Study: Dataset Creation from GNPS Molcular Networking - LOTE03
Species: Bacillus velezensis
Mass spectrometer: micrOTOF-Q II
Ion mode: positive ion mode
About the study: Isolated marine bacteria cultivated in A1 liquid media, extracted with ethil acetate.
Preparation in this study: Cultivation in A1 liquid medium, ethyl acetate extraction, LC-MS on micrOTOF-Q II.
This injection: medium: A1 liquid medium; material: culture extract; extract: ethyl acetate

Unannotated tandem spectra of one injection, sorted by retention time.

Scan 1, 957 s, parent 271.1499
91.0489 (46), 92.0498 (10), 94.0582 (11), 95.0710 (11), 103.0460 (5), 108.0897 (13), 110.0664 (9), 111.0630 (4), 117.0512 (9), 118.0586 (10), 119.0461 (7), 120.0354 (7), 123.0922 (4), 129.0841 (6), 131.0546 (7), 132.0532 (8), 133.0755 (9), 134.0834 (6), 135.0919 (100), 136.0990 (8), 147.0565 (4), 255.1197 (4)

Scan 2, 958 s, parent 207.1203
91.0435 (54), 92.0261 (21), 95.0716 (27), 97.0569 (36), 103.0519 (70), 105.9918 (16), 106.0742 (16), 109.0740 (14), 115.0522 (35), 117.0488 (17), 120.0362 (94), 121.0800 (17), 128.0530 (46), 129.0485 (28), 129.1207 (16), 130.0620 (100), 131.0703 (21), 133.0365 (18), 137.0649 (19), 149.1039 (20), 165.0269 (19), 178.0200 (17)

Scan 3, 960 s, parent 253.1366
86.0899 (3), 94.0233 (32), 95.0398 (3), 102.0401 (7), 103.0504 (24), 108.0847 (4), 111.0569 (3), 112.0387 (100), 113.0299 (4), 122.0153 (4), 122.0794 (4), 123.0900 (39), 124.1025 (6), 130.0604 (63), 131.0716 (7), 135.0889 (6), 140.0350 (9), 151.0499 (3), 207.1114 (7), 208.1121 (4), 251.1888 (5), 253.1336 (4)

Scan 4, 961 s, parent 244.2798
91.0469 (54), 100.0723 (26), 101.0500 (31), 102.0721 (30), 103.0517 (100), 103.9751 (10), 104.0583 (8), 106.0907 (29), 107.0520 (28), 110.0892 (27), 116.0717 (21), 117.0613 (33), 125.0599 (30), 126.0249 (21), 130.0635 (36), 146.0518 (27), 155.1023 (27), 186.0844 (13), 186.9109 (17)

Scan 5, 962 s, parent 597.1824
128.0475 (5), 275.0796 (37), 276.0893 (6), 287.0852 (16), 288.0821 (4), 288.2446 (7), 305.1035 (8), 323.1060 (10), 324.0975 (5), 346.1279 (6), 383.3325 (14), 384.3297 (7), 401.3434 (16), 402.3422 (5), 418.1319 (4), 459.2191 (13), 460.2140 (7), 461.1609 (4), 462.1161 (4), 579.1804 (8), 580.1651 (4), 597.1771 (100)

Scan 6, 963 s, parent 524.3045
105.0670 (9), 120.0448 (11), 288.1228 (7), 300.0732 (7), 306.1180 (8), 333.1305 (10), 333.2046 (11), 344.1440 (14), 351.2288 (14), 353.2464 (61), 354.2638 (9), 369.2407 (29), 370.2545 (11), 371.2555 (100), 372.2616 (22), 387.1098 (7), 486.2681 (7), 504.2726 (14), 505.2457 (13), 506.2995 (32), 507.3170 (7), 522.2711 (49)

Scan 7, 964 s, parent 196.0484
91.0447 (39), 94.0685 (25), 98.0554 (34), 103.0612 (23), 104.0590 (23), 107.0339 (27), 107.9955 (67), 108.0774 (21), 111.0327 (25), 116.0409 (27), 117.0517 (54), 118.0628 (23), 118.9946 (36), 119.9939 (27), 123.0202 (29), 124.0287 (28), 125.0624 (22), 133.0396 (23), 134.0101 (100), 134.0602 (39), 135.0093 (23), 136.0131 (29)

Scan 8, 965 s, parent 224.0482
91.0484 (100), 95.0752 (17), 96.0668 (15), 97.0037 (14), 103.0456 (25), 104.0490 (24), 105.0345 (14), 107.0411 (12), 108.0623 (14), 116.0545 (24), 117.0564 (38), 121.0540 (16), 123.0218 (18), 128.0899 (21), 130.0312 (13), 132.0750 (21), 135.0225 (44), 137.0314 (13), 144.0840 (29), 149.0225 (15), 152.0343 (16), 178.0318 (38)

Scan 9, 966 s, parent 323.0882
103.0564 (5), 105.0687 (4), 116.0401 (3), 117.0586 (4), 118.0548 (3), 120.0396 (5), 130.0704 (10), 192.0790 (6), 219.0864 (4), 247.0916 (6), 269.0222 (3), 275.0818 (4), 276.1096 (5), 277.0772 (5), 279.0907 (5), 286.1454 (3), 295.0879 (100), 296.0909 (27), 297.0898 (9), 305.1818 (6), 306.1198 (5), 321.1357 (5)

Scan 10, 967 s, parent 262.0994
97.0057 (5), 99.0215 (18), 112.0205 (2), 113.0269 (6), 126.0360 (100), 127.0381 (9), 128.0327 (4)

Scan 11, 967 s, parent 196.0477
89.0289 (35), 90.0351 (20), 92.0525 (21), 92.9763 (27), 93.9812 (20), 95.0081 (17), 97.0000 (42), 99.0002 (17), 103.0243 (15), 104.0462 (36), 105.0450 (23), 106.0572 (18), 108.0078 (38), 110.9732 (15), 117.0451 (58), 120.0012 (14), 123.0191 (20), 133.0228 (19), 133.9997 (75), 135.0093 (100), 163.0732 (16), 178.0441 (29)

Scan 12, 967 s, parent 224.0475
48.9394 (9), 91.0490 (22), 93.0622 (19), 94.0523 (20), 97.0229 (5), 103.0519 (20), 103.9702 (9), 104.0540 (30), 106.9889 (26), 107.0446 (37), 107.9930 (44), 116.0376 (24), 117.0522 (41), 119.0320 (21), 123.0404 (27), 124.0323 (30), 134.0692 (20), 135.0208 (100), 136.0183 (20), 177.9408 (13)

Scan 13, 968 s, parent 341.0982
116.0474 (2), 117.0553 (5), 123.0252 (3), 132.0442 (5), 135.0227 (5), 150.0443 (2), 165.0704 (4), 176.0562 (4), 178.0365 (15), 192.0883 (7), 196.0494 (10), 219.1019 (4), 220.1054 (2), 247.0898 (2), 265.0976 (38), 266.1013 (9), 295.0891 (7), 323.0857 (100), 324.0887 (22), 325.0862 (6)

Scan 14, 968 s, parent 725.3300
121.0630 (17), 132.0430 (6), 135.0804 (9), 147.0840 (6), 150.0567 (4), 176.0573 (5), 196.0512 (11), 265.0959 (19), 266.0999 (4), 295.0913 (4), 321.2209 (9), 323.0853 (30), 324.0875 (6), 331.2060 (7), 341.0951 (34), 342.0995 (8), 343.1252 (9), 349.2172 (14), 367.2275 (100), 368.2311 (30), 385.2375 (33), 386.2401 (10)

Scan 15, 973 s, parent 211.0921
113.0365 (5), 115.0513 (100), 116.0542 (11), 117.0471 (4), 139.0541 (3), 140.0482 (12), 141.0485 (5), 142.0564 (2), 168.0755 (4), 169.0762 (4), 211.0916 (5)

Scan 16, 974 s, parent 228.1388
91.0471 (100), 95.0386 (44), 98.0897 (24), 103.0569 (28), 104.0373 (41), 105.0299 (88), 107.0721 (46), 111.9878 (40), 115.0521 (69), 116.0672 (28), 117.0715 (31), 118.0707 (45), 121.0824 (37), 122.0649 (72), 139.0739 (28), 140.0409 (41), 142.0706 (49), 168.0851 (47), 169.0770 (30), 181.0242 (31), 192.0753 (39), 228.1349 (34)

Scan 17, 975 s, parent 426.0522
98.0924 (13), 105.0639 (4), 120.0380 (3), 121.0604 (3), 125.0416 (4), 261.0067 (77), 262.0099 (7), 262.9999 (9), 272.1470 (2), 288.9996 (10), 290.0033 (3), 291.1109 (6), 293.0912 (3), 318.2246 (2), 353.2365 (5), 355.2582 (4), 367.2287 (5), 380.3320 (100), 381.3346 (29), 382.3488 (3), 424.1727 (4), 424.2678 (3)

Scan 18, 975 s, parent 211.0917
113.0362 (4), 114.0403 (3), 115.0521 (100), 116.0554 (11), 117.0557 (3), 139.0526 (4), 140.0489 (19), 141.0544 (5), 142.0623 (3), 167.0604 (3), 168.0701 (4), 169.0791 (7), 211.0907 (6)

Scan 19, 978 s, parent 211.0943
113.0360 (3), 114.0389 (3), 115.0518 (100), 116.0524 (13), 139.0528 (7), 140.0485 (34), 141.0537 (9), 142.0620 (7), 166.0624 (2), 167.0634 (5), 168.0705 (8), 169.0778 (15), 193.0836 (3)

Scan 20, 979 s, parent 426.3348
98.0911 (12), 99.0914 (1), 105.0668 (5), 107.0820 (4), 109.0959 (2), 119.0837 (3), 121.0963 (1), 133.0993 (2), 337.2542 (3), 355.2638 (33), 356.2663 (8), 357.2809 (1), 373.2738 (50), 374.2765 (10), 375.2807 (2), 380.3313 (38), 381.3342 (9), 382.3349 (1), 426.3368 (100)

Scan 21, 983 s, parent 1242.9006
355.2615 (11), 356.2642 (3), 373.2751 (100), 374.2778 (31), 375.2793 (5), 391.2848 (12), 392.2914 (3), 426.3209 (23), 427.3240 (6), 799.5657 (2), 817.5839 (36), 818.5835 (20), 819.5858 (6), 834.6086 (52), 835.6117 (30), 836.6149 (9), 1242.8965 (3)

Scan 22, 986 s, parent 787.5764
253.1907 (9), 254.1988 (14), 271.2132 (26), 272.2083 (9), 307.2512 (10), 314.1140 (9), 325.2557 (35), 326.2505 (19), 343.2622 (100), 344.2641 (38), 355.2690 (11), 361.2742 (80), 362.0735 (10), 362.2774 (40), 363.1931 (10), 369.1049 (9), 373.2750 (22), 374.2756 (12), 379.2826 (9), 380.1500 (17), 381.1589 (18), 382.1383 (13)

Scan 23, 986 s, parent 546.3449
91.0480 (4), 120.0418 (100), 121.0467 (9), 138.0535 (17), 337.2405 (2), 355.2640 (38), 356.2648 (9), 371.2544 (4), 373.2708 (41), 374.2744 (10), 375.2702 (3), 391.2885 (3), 530.1643 (2), 544.2842 (3)

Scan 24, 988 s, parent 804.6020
271.2048 (32), 325.2540 (69), 326.2550 (25), 343.2617 (96), 344.2551 (35), 355.2662 (71), 356.2690 (39), 361.2708 (79), 362.2747 (22), 373.2738 (44), 379.2781 (37), 396.3080 (100), 397.1917 (20), 397.2978 (47), 398.1887 (30), 398.3088 (18), 399.1216 (27), 400.1561 (18), 426.3207 (45), 787.5814 (48), 788.5704 (55), 789.5693 (21)

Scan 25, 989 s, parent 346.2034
91.0433 (52), 93.0655 (17), 94.0748 (24), 98.9814 (16), 105.0445 (19), 111.1229 (16), 121.1006 (54), 132.0463 (22), 141.0190 (20), 146.0607 (100), 147.0748 (17), 148.0699 (24), 260.0916 (23), 284.1049 (16), 299.2547 (21), 300.0793 (16), 301.1147 (23), 302.1731 (24), 310.1512 (22), 328.0912 (18), 330.1657 (21), 331.1030 (45)

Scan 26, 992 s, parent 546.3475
120.0418 (100), 121.0452 (6), 138.0539 (13), 337.2501 (3), 355.2645 (48), 356.2679 (15), 373.2755 (27), 374.2809 (8)

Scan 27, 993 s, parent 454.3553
105.0637 (45), 272.1320 (36), 276.1505 (32), 280.1421 (100), 285.0927 (35), 296.3045 (31), 300.0227 (36), 302.1124 (30), 308.1451 (84), 315.1125 (36), 316.0897 (36), 323.1018 (36), 324.1597 (34), 325.1233 (35), 327.2349 (35), 328.1111 (34), 329.2241 (45), 355.2441 (77), 356.2812 (35), 365.1529 (34), 396.1838 (35), 435.2286 (36)

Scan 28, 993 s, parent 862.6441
454.3534 (81), 455.1707 (4), 455.3566 (100), 456.2084 (2), 456.3580 (22), 457.1714 (3), 457.3600 (3)

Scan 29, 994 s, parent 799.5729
107.0838 (5), 109.0758 (5), 274.1470 (5), 283.2139 (5), 313.2266 (6), 335.6944 (7), 337.2552 (6), 350.1179 (6), 355.2659 (100), 356.2650 (35), 357.2581 (6), 357.3597 (9), 359.3370 (6), 373.2751 (83), 374.2735 (43), 375.2562 (7), 391.1665 (42), 392.1717 (43), 393.1603 (16), 395.1857 (7), 569.6784 (6), 799.5610 (10)

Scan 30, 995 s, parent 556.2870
144.0464 (1), 264.0938 (1), 275.0636 (1), 276.0910 (3), 278.0910 (2), 290.1157 (1), 291.0959 (1), 313.0789 (1), 313.2803 (1), 346.1644 (1), 370.1706 (1), 373.2837 (1), 414.1948 (2), 440.2023 (5), 441.1919 (1), 442.2026 (1), 466.2671 (1), 494.2708 (1), 538.2855 (4), 538.4262 (1), 539.2781 (1), 556.2845 (100)

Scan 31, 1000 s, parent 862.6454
280.1496 (2), 302.0947 (3), 355.2430 (3), 363.2937 (2), 364.2883 (3), 381.3169 (4), 382.3080 (4), 399.3257 (2), 400.3264 (9), 401.3280 (3), 402.3515 (2), 417.3425 (3), 418.3414 (3), 439.1357 (2), 454.3547 (76), 455.2003 (7), 455.3549 (100), 456.3564 (19), 457.1595 (10), 458.1678 (3), 458.3512 (2)

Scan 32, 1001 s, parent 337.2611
105.0402 (13), 107.0785 (12), 121.1022 (11), 130.0530 (9), 174.0942 (9), 262.0909 (9), 262.2243 (10), 273.1830 (100), 274.1973 (41), 282.1447 (11), 292.1540 (13), 293.0449 (8), 300.1666 (14), 301.1090 (10), 302.1335 (22), 304.1407 (10), 318.1811 (8), 319.2338 (22), 320.1440 (66), 321.1293 (22), 322.1556 (12), 335.1599 (16)

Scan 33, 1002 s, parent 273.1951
91.0490 (83), 99.0368 (35), 99.1027 (46), 103.0570 (31), 105.0580 (100), 107.0605 (46), 107.1115 (33), 107.9748 (23), 108.0429 (18), 109.1059 (18), 118.0722 (31), 120.0514 (50), 121.0916 (52), 130.0530 (25), 132.0827 (66), 173.0608 (52), 255.2177 (64), 258.1319 (100), 259.2786 (33), 265.7877 (14), 271.1399 (32), 271.2444 (14)

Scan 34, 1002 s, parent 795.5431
147.0841 (5), 173.1026 (2), 333.2173 (6), 351.2285 (13), 352.2380 (4), 355.2646 (7), 369.2416 (100), 370.2456 (46), 371.2484 (8), 373.2754 (4), 385.2467 (6), 386.2397 (9), 387.2505 (33), 388.2526 (15), 389.2433 (5)

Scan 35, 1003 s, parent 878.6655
338.2610 (16), 355.2593 (27), 356.2703 (43), 364.3010 (18), 381.3104 (21), 399.3014 (73), 400.3000 (63), 401.3031 (29), 417.3079 (32), 418.3065 (46), 419.3076 (27), 453.3212 (67), 454.3289 (55), 455.3149 (20), 469.3374 (22), 470.3464 (64), 471.1478 (19), 471.3521 (100), 472.3425 (44), 473.1595 (32), 862.6238 (29), 863.6345 (27)

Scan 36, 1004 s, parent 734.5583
255.2047 (9), 273.2212 (11), 283.0611 (5), 307.1865 (5), 309.2029 (5), 311.2022 (5), 324.1391 (5), 325.1545 (5), 326.1294 (6), 326.2802 (15), 327.1284 (8), 337.2419 (6), 355.2633 (95), 356.2625 (27), 373.2740 (53), 374.2720 (18), 391.2806 (8), 426.3188 (100), 427.3242 (25), 699.5042 (5), 717.5317 (28), 718.5438 (17)

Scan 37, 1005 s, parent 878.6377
337.2480 (13), 355.2598 (13), 356.2654 (32), 399.2878 (95), 400.2917 (97), 401.2910 (36), 417.3030 (45), 418.3090 (62), 419.2990 (15), 435.3105 (13), 436.3057 (20), 453.3222 (57), 454.3291 (100), 455.3195 (28), 469.3302 (19), 470.3457 (68), 471.3475 (95), 472.3406 (49), 473.1437 (14), 473.3282 (18), 862.6289 (27), 863.6206 (26)

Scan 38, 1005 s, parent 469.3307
91.0458 (4), 105.0679 (6), 107.0913 (4), 119.0861 (6), 133.0945 (3), 337.2475 (5), 338.2410 (3), 339.2760 (6), 355.2643 (95), 356.2609 (23), 357.2673 (6), 373.2726 (26), 374.2732 (9), 399.2888 (34), 400.2917 (13), 414.2982 (100), 415.3004 (37), 416.3034 (5), 417.3027 (35), 418.3119 (8), 432.3053 (15), 433.3117 (3)

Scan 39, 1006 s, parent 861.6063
320.1155 (7), 356.2617 (5), 357.2731 (4), 373.2692 (5), 374.2896 (4), 381.3152 (5), 399.2926 (18), 400.2914 (18), 417.3016 (16), 418.3004 (12), 419.3000 (4), 434.3051 (3), 435.3062 (8), 436.3035 (6), 453.3186 (11), 454.1737 (4), 454.3464 (100), 455.1533 (6), 455.3556 (42), 456.1472 (12), 456.3471 (5), 457.1827 (8)

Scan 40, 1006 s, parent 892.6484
280.2268 (14), 293.0829 (15), 326.2404 (14), 413.2975 (61), 414.3037 (100), 415.3132 (16), 426.2749 (16), 429.1639 (15), 432.3344 (20), 433.3104 (21), 445.1440 (20), 445.2574 (16), 446.1770 (22), 446.4166 (57), 484.3607 (60), 485.1815 (17), 485.3631 (83), 486.2007 (20), 486.3621 (49), 487.2199 (46), 488.2681 (69), 490.1740 (16)

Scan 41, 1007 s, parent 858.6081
321.2579 (10), 322.2560 (6), 339.2672 (18), 340.2718 (19), 341.2773 (4), 355.2657 (16), 356.2568 (4), 373.2647 (5), 399.2911 (14), 414.3008 (80), 415.3049 (82), 416.3054 (16), 417.3017 (11), 432.3112 (84), 433.3160 (94), 434.3170 (19), 435.3159 (7), 450.3201 (83), 451.3249 (100), 452.3255 (25), 453.3223 (24), 454.3519 (11)

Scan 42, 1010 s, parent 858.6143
321.2583 (7), 322.2551 (9), 339.2681 (25), 340.2665 (17), 355.2659 (8), 373.2704 (3), 399.2875 (4), 411.1672 (3), 414.2995 (87), 415.3042 (87), 416.3102 (16), 417.2992 (5), 426.3065 (3), 432.3108 (91), 433.3131 (91), 434.3200 (21), 450.3188 (93), 451.3248 (100), 452.3268 (26), 452.4804 (3), 453.3242 (12), 454.3372 (4)

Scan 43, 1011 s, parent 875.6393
301.0957 (8), 339.2702 (16), 355.2592 (15), 394.2426 (9), 399.2875 (9), 412.2488 (12), 414.2997 (55), 415.3037 (67), 416.3039 (23), 417.3077 (13), 430.2610 (26), 431.1180 (26), 432.3120 (25), 433.3137 (29), 450.3184 (76), 451.3230 (100), 452.3258 (37), 453.3238 (13), 467.3446 (14), 468.3519 (22), 469.3471 (11), 470.3549 (16)

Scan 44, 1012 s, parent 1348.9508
414.3008 (100), 415.3040 (30), 416.3066 (5), 432.3118 (88), 433.3139 (26), 434.3135 (4), 450.3220 (27), 451.3246 (8), 899.6351 (87), 900.6365 (54), 901.6375 (16), 902.6428 (3)

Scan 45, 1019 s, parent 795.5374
97.0619 (3), 109.0636 (3), 121.0642 (3), 323.2394 (12), 324.2391 (5), 333.2209 (4), 334.2182 (3), 351.2310 (14), 352.2348 (6), 355.2617 (26), 356.2686 (10), 369.2421 (37), 370.2494 (16), 371.2412 (3), 373.2753 (23), 374.2790 (10), 387.2536 (100), 388.2559 (41), 389.2618 (7), 409.2348 (44), 410.2366 (20), 411.2435 (3)

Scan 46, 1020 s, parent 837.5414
323.2381 (14), 324.2402 (7), 333.2190 (4), 334.2207 (3), 351.2323 (12), 352.2343 (8), 355.2610 (28), 356.2705 (12), 369.2411 (45), 370.2444 (27), 371.2433 (4), 373.2738 (26), 374.2776 (15), 375.2761 (4), 387.2524 (100), 388.2575 (68), 389.2606 (10), 391.2809 (4), 454.3184 (19), 776.2984 (5), 777.2968 (5), 820.2862 (4)

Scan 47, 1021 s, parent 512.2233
130.0639 (6), 255.0920 (22), 256.0977 (36), 257.1047 (10), 259.0863 (5), 260.0926 (5), 283.0856 (5), 284.1011 (2), 288.0905 (23), 289.0876 (6), 301.0983 (39), 302.1044 (100), 303.1088 (19), 319.1106 (6), 355.2665 (4), 356.2610 (2), 357.1587 (18), 358.1639 (4), 375.1686 (73), 376.1725 (18), 377.1690 (2), 510.1696 (5)

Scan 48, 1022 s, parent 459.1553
271.0865 (2), 299.0812 (5), 304.1002 (2), 321.0937 (5), 322.1028 (4), 323.1148 (4), 324.1169 (4), 337.0949 (4), 351.1016 (3), 353.1228 (2), 363.1096 (2), 365.1062 (3), 379.1143 (3), 423.1386 (2), 428.1501 (3), 439.1287 (4), 440.1403 (2), 441.1425 (25), 442.1628 (4), 443.1543 (2), 457.1507 (9), 459.1524 (100)

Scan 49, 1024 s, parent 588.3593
107.0765 (6), 120.0419 (100), 121.0464 (12), 138.0530 (19), 313.1131 (5), 355.2658 (45), 356.2560 (15), 373.2718 (42), 374.2699 (9), 375.2822 (6), 381.3089 (7), 391.2622 (5), 394.2731 (8), 395.2752 (9), 399.3340 (6), 412.2763 (11), 413.2947 (5), 414.3030 (10), 417.3255 (5), 450.1749 (5), 569.2186 (6), 586.3134 (5)

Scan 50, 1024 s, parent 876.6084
355.2665 (100), 356.2696 (60), 357.2769 (21), 373.2740 (60), 374.2807 (37), 381.3257 (33), 382.3226 (17), 387.2528 (14), 394.2059 (14), 399.3265 (27), 400.3357 (21), 417.3329 (23), 426.3160 (59), 427.3239 (62), 428.3195 (38), 430.2497 (16), 469.3542 (16), 470.3797 (79), 471.3832 (21), 472.2925 (14), 861.6452 (24), 862.6263 (14)

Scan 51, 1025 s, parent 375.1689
91.0498 (3), 95.0789 (3), 105.0661 (10), 107.0844 (5), 109.0937 (2), 117.0670 (2), 119.0839 (6), 120.0917 (2), 131.0842 (4), 273.1940 (2), 319.2386 (4), 337.2613 (7), 338.2403 (3), 339.2602 (3), 355.2629 (100), 356.2686 (38), 357.2782 (21), 358.2742 (4), 373.2677 (11)

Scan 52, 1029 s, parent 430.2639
95.0807 (2), 105.0652 (4), 107.0824 (6), 118.0624 (5), 132.0767 (2), 135.1133 (3), 298.1846 (3), 366.2387 (12), 367.2512 (4), 369.2446 (3), 376.2281 (35), 377.2284 (8), 387.2542 (2), 394.2373 (100), 395.2403 (26), 396.2481 (4), 412.2465 (53), 413.2522 (14), 414.2714 (3)

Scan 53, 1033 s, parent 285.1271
91.0469 (2), 104.0451 (25), 105.0303 (41), 106.0386 (3), 118.0621 (4), 120.0426 (2), 132.0428 (100), 133.0448 (11), 136.0746 (2), 150.0583 (14)

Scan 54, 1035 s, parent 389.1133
97.0607 (2), 105.0676 (7), 293.1954 (6), 311.0733 (2), 311.2013 (30), 312.2017 (10), 323.2318 (5), 325.2152 (3), 333.2188 (5), 351.2301 (14), 352.2353 (5), 355.2585 (5), 369.2424 (100), 370.2401 (42), 371.2469 (7), 387.2533 (24)

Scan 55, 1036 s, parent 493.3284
95.0799 (5), 105.0614 (4), 109.0961 (4), 119.0752 (3), 133.0882 (3), 266.0835 (3), 306.1960 (3), 315.1449 (3), 321.1172 (3), 321.2604 (5), 331.1042 (3), 339.2694 (11), 358.1175 (3), 359.1765 (6), 414.2986 (100), 415.3049 (33), 416.3057 (5), 432.3038 (8), 475.2364 (3), 476.1841 (3), 477.1678 (4), 491.2488 (8)

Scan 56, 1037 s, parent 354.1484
105.0664 (16), 119.0771 (12), 121.0644 (12), 131.0791 (11), 154.0557 (11), 255.0758 (9), 264.0606 (11), 267.1760 (16), 280.9421 (9), 291.0784 (10), 295.2430 (10), 308.1361 (100), 309.1432 (23), 319.0539 (12), 319.2342 (22), 320.1149 (13), 321.1200 (14), 335.1059 (12), 336.1228 (12), 337.1553 (10), 352.1082 (10), 354.1467 (62)

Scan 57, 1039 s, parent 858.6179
264.0571 (6), 274.1075 (7), 275.1115 (4), 311.2733 (4), 321.2591 (4), 339.2618 (14), 394.1906 (4), 409.1259 (6), 410.1878 (17), 411.1603 (21), 412.1774 (16), 413.1494 (6), 413.2307 (7), 414.2997 (38), 415.2994 (43), 416.2866 (4), 432.3066 (12), 433.3126 (24), 434.3291 (4), 450.3222 (100), 451.3225 (87), 452.3209 (20)

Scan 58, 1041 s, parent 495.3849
105.0656 (3), 312.1039 (3), 321.2478 (4), 339.2659 (8), 341.1587 (2), 355.3237 (3), 356.1133 (7), 357.0980 (2), 412.2822 (2), 414.2991 (100), 415.3021 (27), 416.3043 (6), 427.2974 (3), 430.2973 (17), 431.2970 (5), 432.3118 (15), 440.3192 (5), 445.2899 (3), 448.3017 (3), 450.3241 (4), 451.3275 (6), 458.3042 (4)

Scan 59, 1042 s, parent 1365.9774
414.2994 (37), 415.3021 (10), 430.2965 (6), 432.3116 (40), 433.3149 (11), 448.3036 (20), 449.3116 (6), 450.3214 (100), 451.3251 (30), 452.3255 (6), 465.3345 (4), 897.6193 (9), 898.6258 (7), 899.6328 (41), 900.6360 (24), 901.6356 (7), 902.6515 (2), 914.6458 (6), 915.6470 (4), 916.6619 (21), 917.6656 (12), 918.6562 (5)

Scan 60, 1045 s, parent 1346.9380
414.3008 (97), 415.3039 (30), 416.3069 (5), 430.2958 (11), 431.3003 (4), 432.3119 (61), 433.3143 (18), 434.3138 (3), 448.3052 (8), 449.3027 (2), 450.3222 (74), 451.3240 (25), 452.3294 (3), 895.6117 (2), 897.6204 (32), 898.6230 (19), 899.6357 (100), 900.6401 (57), 901.6417 (17), 902.6459 (4)

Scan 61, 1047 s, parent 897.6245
321.2578 (8), 339.2683 (15), 340.2708 (5), 414.2998 (68), 415.3029 (20), 416.3030 (3), 432.3098 (26), 433.3104 (8), 448.3051 (3), 450.3211 (100), 451.3232 (33), 452.3278 (4)

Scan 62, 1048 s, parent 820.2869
277.1147 (14), 278.1179 (7), 305.1017 (5), 315.1164 (5), 319.0699 (6), 333.1212 (44), 334.1283 (23), 348.1940 (7), 349.0836 (11), 349.1906 (8), 350.1083 (7), 356.2098 (5), 359.1094 (7), 373.2047 (6), 374.2238 (4), 377.1124 (47), 378.1167 (23), 414.2931 (11), 432.2996 (4), 450.3174 (12), 679.2091 (6), 820.2800 (100)

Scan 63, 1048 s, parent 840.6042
304.1885 (3), 321.2596 (8), 322.2627 (7), 339.2665 (17), 340.2727 (14), 341.2690 (3), 355.2631 (3), 391.2908 (3), 392.1524 (3), 393.1381 (3), 399.3219 (3), 414.3017 (74), 415.3016 (53), 416.3065 (10), 430.2892 (3), 432.3091 (38), 433.3113 (32), 434.3094 (8), 450.3195 (100), 451.3254 (71), 452.3271 (14), 453.3326 (3)
